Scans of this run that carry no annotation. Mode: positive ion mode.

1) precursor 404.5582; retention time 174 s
      mass     Height
=====================
    86.098        100
    87.058          6
    87.101         11
   110.072          8
   130.066         11
   132.102         46
   159.091         47
   171.073          7
   190.128          9
   201.064          5
   204.129         12
   226.169          7
   242.196         10
   245.189          5
   307.830          6
   322.839         10
   347.696          8
   352.691          6
   361.704          9
   362.693          8
   390.238          6
   396.204         10

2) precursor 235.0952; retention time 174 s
      mass     Height
=====================
   101.045         10
   106.987         15
   146.061         13
   159.988         21
   171.024         14
   172.081         11
   193.085         18
   198.981         15
   205.994         12
   208.032         14
   208.083         20
   209.032         11
   212.992         22
   223.035         13
   235.093        100

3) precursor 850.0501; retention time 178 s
      mass     Height
=====================
   109.062         12
   228.908         13
   250.866         15
   253.194         11
   266.984         13
   287.956         11
   347.987         14
   355.959         21
   427.969         14
   428.824         15
   460.995         11
   464.697         11
   511.816         14
   543.032         13
   546.011         12
   579.772         15
   691.845         13
   708.012         11
   807.908         13
   808.010        100
   809.015         24
   850.061         40

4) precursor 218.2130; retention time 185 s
      mass     Height
=====================
    84.962          9
   106.086          5
   125.989          8
   134.987          4
   140.999          6
   150.014          5
   152.995          3
   156.006          4
   173.063          4
   184.103          2
   191.018          5
   192.016          2
   193.129          5
   193.994          5
   199.096          4
   200.205          6
   218.210        100

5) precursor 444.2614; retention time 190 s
      mass     Height
=====================
    86.098          9
   123.118          7
   164.102          8
   166.161         12
   173.085         15
   181.043          9
   184.009          9
   194.915          8
   216.123         45
   217.128         23
   224.113         10
   227.082         10
   230.142         32
   232.065          6
   251.086         11
   312.216          7
   341.059          7
   361.240          7
   381.175          8
   400.222          7
   442.165         15
   444.264        100

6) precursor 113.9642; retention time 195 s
      mass     Height
=====================
    88.023          8
    97.029          7
   113.965        100

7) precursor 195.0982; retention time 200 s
      mass     Height
=====================
    76.928         20
    80.947         25
   113.963         29
   114.946         30
   131.973         27
   135.045        100
   139.979         27
   154.968         14
   167.089         13
   170.980         16
   171.064         24
   179.083         28

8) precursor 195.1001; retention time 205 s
      mass     Height
=====================
    97.081         23
   111.970         28
   122.094         28
   135.003         14
   135.043         15
   135.118         19
   137.096         22
   138.069         19
   139.072         35
   155.032         13
   156.961         13
   172.976         25
   175.074         42
   176.063          9
   183.137         37
   193.087         12
   195.098        100

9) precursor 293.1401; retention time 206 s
      mass     Height
=====================
    80.947         13
    81.070         29
    99.932         16
   119.089         13
   121.069         16
   124.022         13
   131.974         13
   139.111         17
   172.083         12
   202.071         13
   212.131         22
   214.107         16
   232.101         12
   233.758         13
   245.077         21
   253.106         18
   269.120         15
   276.128         17
   279.142         24
   284.135         18
   287.132         12
   293.142        100

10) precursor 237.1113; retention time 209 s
      mass     Height
=====================
    83.011         11
    98.978         10
   118.071         16
   124.028         12
   137.133         15
   144.000         11
   144.094         11
   147.988          7
   159.999         12
   177.087         25
   178.074         10
   185.991         11
   195.031          8
   195.146         11
   197.108         15
   211.039         10
   218.124         10
   220.138         11
   221.140         12
   237.112        100

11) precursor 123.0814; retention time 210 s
      mass     Height
=====================
   123.049          9
   123.080        100
   123.117         11

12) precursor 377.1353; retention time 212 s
      mass     Height
=====================
    80.949         18
    87.924         29
   131.089         20
   136.078         18
   142.947         20
   172.087         18
   188.106         17
   191.084         16
   193.088         25
   204.081         17
   209.931         21
   243.072         18
   265.100         18
   266.962         17
   279.170         27
   299.138         16
   303.054         19
   318.124         26
   325.120         18
   343.970         20
   359.128         17
   377.140        100

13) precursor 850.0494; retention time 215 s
      mass     Height
=====================
   173.994         15
   228.925         13
   348.978          8
   375.078          8
   380.183          8
   431.950         14
   436.799          8
   515.965          8
   533.069          9
   543.947          9
   553.054          8
   593.894         10
   595.975         10
   601.191          8
   610.800          9
   650.905          9
   675.971         16
   762.500         12
   808.002        100
   808.997         11
   841.082         11
   850.061         13

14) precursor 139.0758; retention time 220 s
      mass     Height
=====================
    99.057         14
   120.045         13
   121.101          9
   126.044         16
   139.079        100

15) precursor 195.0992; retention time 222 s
      mass     Height
=====================
   126.966         12
   131.047         21
   133.088         31
   135.045         15
   137.828         18
   141.996         25
   172.987         26
   177.997         27
   179.108         24
   179.142         24
   190.983         17
   193.020         17
   195.102        100

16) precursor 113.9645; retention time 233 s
      mass     Height
=====================
   100.944         12
   113.965        100

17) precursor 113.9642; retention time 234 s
      mass     Height
=====================
    97.062         10
   113.964        100

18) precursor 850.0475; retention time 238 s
      mass     Height
=====================
   123.052          7
   164.960          7
   203.052          6
   238.957          6
   243.939          9
   244.929          8
   268.939          8
   299.933         11
   307.141          6
   314.960          7
   330.022          6
   340.942          6
   358.224          6
   361.920          6
   480.736          6
   566.729          7
   693.997          6
   770.141          7
   807.998        100
   808.915          6
   809.005         19
   850.052         21

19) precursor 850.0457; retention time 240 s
      mass     Height
=====================
   139.990         21
   191.033         23
   212.093         16
   219.080         17
   245.939         22
   292.153         18
   319.934         27
   339.259         16
   359.958         16
   418.870         18
   422.696         19
   428.888         17
   433.937         18
   466.965         17
   536.939         16
   543.226         18
   640.516         19
   807.245         18
   807.997        100
   809.014         35
   846.993         23
   850.041         20

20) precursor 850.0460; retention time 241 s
      mass     Height
=====================
   123.033         10
   149.979         12
   225.932         12
   228.908         13
   233.979         12
   271.144         11
   281.056         11
   299.931         12
   421.830         11
   426.971         12
   431.948         12
   544.304         13
   562.358         11
   612.488         12
   655.593         14
   675.981         25
   678.001         13
   804.237         11
   807.629         11
   807.996        100
   808.994         30
   850.046         28

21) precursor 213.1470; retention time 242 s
      mass     Height
=====================
    95.086          8
   101.060          6
   107.085          4
   125.982          6
   131.934          6
   134.108          6
   138.122          7
   149.944          3
   157.093          8
   168.996          5
   172.954          6
   180.022          6
   180.090          8
   195.034          6
   196.141          6
   196.195          5
   201.117          5
   202.087          3
   211.120          9
   213.146        100

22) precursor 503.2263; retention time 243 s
      mass     Height
=====================
    92.959         10
   142.938         36
   181.089         14
   193.058          9
   211.128          9
   236.988         12
   260.946         12
   299.147         11
   305.019         10
   314.169         13
   321.936         10
   327.195         19
   347.209         10
   394.815         10
   421.032         11
   433.124         10
   436.019         12
   447.198         10
   460.175         10
   497.885         10
   501.193         14
   503.225        100

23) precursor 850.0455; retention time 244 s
      mass     Height
=====================
   175.017         11
   180.869         11
   211.015         13
   211.062         13
   227.127         12
   257.085         12
   285.878         20
   299.996         12
   303.104         12
   331.053         19
   383.003         12
   543.963         11
   625.980         12
   655.967         12
   659.556         19
   675.997         12
   726.902         11
   783.868         15
   808.001        100
   809.000         47
   813.716         16
   814.599         12

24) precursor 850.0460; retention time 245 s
      mass     Height
=====================
   115.034          9
   205.835          9
   270.967          9
   299.922         11
   312.985         10
   322.171          9
   331.131          9
   335.151          9
   337.109         10
   359.027         11
   375.952          9
   407.294         10
   475.115         10
   499.867         11
   722.013          9
   748.601          9
   757.374         11
   807.500          9
   808.003        100
   808.371          9
   809.001         12
   847.447         14

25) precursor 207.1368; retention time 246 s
      mass     Height
=====================
   109.064          5
   112.139          7
   121.067          9
   130.049          7
   133.066         14
   135.965          5
   163.108          5
   165.037          5
   168.074          8
   179.034          7
   189.093          7
   192.044          6
   196.093          8
   199.064          7
   207.137        100

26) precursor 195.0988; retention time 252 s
      mass     Height
=====================
    89.938         53
   119.947         30
   123.042         60
   134.967         66
   135.005         83
   135.068        100
   137.058         66
   152.965         77
   155.011         83
   163.018         55
   171.071         96
   177.138         53
   191.000         68

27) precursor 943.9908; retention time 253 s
      mass     Height
=====================
   306.986          7
   384.718          8
   412.276          7
   438.053          7
   447.185          7
   512.894          9
   526.244          8
   598.209          8
   620.178         10
   624.693          8
   631.105          7
   636.810          7
   639.365          7
   735.962          7
   806.998          7
   848.623         12
   864.910          7
   883.374          7
   892.629          7
   911.366          8
   942.424          9
   943.992        100

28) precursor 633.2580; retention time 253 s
      mass     Height
=====================
   225.102         30
   240.122         20
   256.126         16
   269.093         17
   269.128         23
   270.110         36
   298.130         24
   299.105         16
   301.115         24
   325.151         17
   342.112         19
   344.889         19
   345.146        100
   346.168         17
   347.127         28
   399.316         22
   399.731         18
   422.894         20
   461.326         29
   508.178         19
   592.205         17
   633.258         47

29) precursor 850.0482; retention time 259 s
      mass     Height
=====================
   158.040         11
   175.042         10
   219.108         16
   274.163         13
   297.931         14
   299.931         13
   373.462         11
   388.984         11
   427.664         11
   446.846         12
   453.718         12
   561.271         14
   572.889         11
   604.328         11
   670.818         13
   675.980         12
   745.078         11
   806.013         11
   808.008        100
   808.996         18
   844.460         14
   850.049         35

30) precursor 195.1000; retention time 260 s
      mass     Height
=====================
    97.067         16
   102.971         16
   133.964         14
   135.045         40
   136.086         13
   138.066         19
   141.972         19
   142.056         18
   147.940         16
   150.993         22
   163.059         17
   170.939         12
   170.978         15
   182.057         17
   195.097        100

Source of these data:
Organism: Homo sapiens
Mass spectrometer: maXis 4G
Preparation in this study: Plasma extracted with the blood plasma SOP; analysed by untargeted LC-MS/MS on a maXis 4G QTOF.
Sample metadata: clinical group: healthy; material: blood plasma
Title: Nobel twin study blood plasma
